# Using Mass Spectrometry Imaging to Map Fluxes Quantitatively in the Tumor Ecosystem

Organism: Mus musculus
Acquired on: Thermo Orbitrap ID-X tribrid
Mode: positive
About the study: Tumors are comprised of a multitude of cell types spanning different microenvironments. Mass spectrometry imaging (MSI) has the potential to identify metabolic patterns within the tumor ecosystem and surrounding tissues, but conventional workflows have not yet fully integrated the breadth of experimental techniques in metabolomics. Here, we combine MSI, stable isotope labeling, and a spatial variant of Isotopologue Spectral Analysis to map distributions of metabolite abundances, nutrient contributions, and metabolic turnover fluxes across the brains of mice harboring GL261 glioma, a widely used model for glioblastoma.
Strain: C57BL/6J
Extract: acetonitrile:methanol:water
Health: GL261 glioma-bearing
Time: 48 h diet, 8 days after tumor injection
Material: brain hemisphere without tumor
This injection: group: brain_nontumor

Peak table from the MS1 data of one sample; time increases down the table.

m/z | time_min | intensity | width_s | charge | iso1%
121.083 | 3.60 | 2.2e4 | 19 | - | -
203.085 | 3.60 | 2.1e4 | 36 | - | -
133.063 | 3.60 | 1.5e4 | 43 | - | -
149.060 | 3.60 | 1.2e4 | 9 | - | -
233.915 | 3.60 | 1.1e4 | 21 | - | -
691.598 | 3.60 | 9.7e3 | 53 | - | -
404.218 | 3.60 | 8.8e3 | 9 | - | -
235.913 | 3.60 | 7.5e3 | 32 | - | -
206.153 | 3.60 | 6.9e3 | 15 | - | -
551.631 | 3.60 | 6.7e3 | 45 | - | -
84.044 | 3.60 | 6.5e3 | 41 | - | -
90.055 | 3.60 | 6.3e3 | 19 | - | -
227.139 | 3.60 | 6.3e3 | 28 | - | -
190.090 | 3.60 | 5.8e3 | 23 | - | -
76.325 | 3.60 | 5.4e3 | 23 | - | -
290.269 | 3.60 | 5.1e3 | 15 | - | -
200.128 | 3.60 | 4.8e3 | 17 | - | -
91.054 | 3.63 | 3.5e4 | 17 | - | -
76.076 | 3.63 | 3.5e4 | 11 | - | -
145.134 | 3.63 | 1.1e4 | 15 | - | -
132.102 | 3.63 | 1.1e4 | 17 | - | -
123.080 | 3.63 | 8.3e3 | 41 | - | -
119.073 | 3.63 | 6.9e3 | 13 | - | -
213.095 | 3.63 | 6.8e3 | 55 | - | -
115.086 | 3.63 | 6.1e3 | 34 | - | -
171.149 | 3.63 | 5.5e3 | 53 | - | -
107.049 | 3.63 | 5.5e3 | 9 | - | -
172.097 | 3.63 | 4.6e3 | 32 | - | -
112.050 | 3.66 | 2.6e4 | 11 | - | -
131.049 | 3.66 | 1.8e4 | 11 | - | -
166.082 | 3.66 | 1.4e4 | 9 | - | -
83.060 | 3.66 | 1.4e4 | 30 | - | -
276.180 | 3.66 | 1.1e4 | 13 | - | -
547.915 | 3.66 | 1.0e4 | 30 | - | -
170.117 | 3.66 | 8.0e3 | 23 | - | -
124.087 | 3.66 | 6.7e3 | 13 | - | -
125.071 | 3.66 | 6.3e3 | 70 | - | -
131.118 | 3.66 | 6.2e3 | 34 | - | -
132.056 | 3.70 | 1.8e4 | 32 | - | -
123.964 | 3.70 | 9.9e3 | 17 | - | -
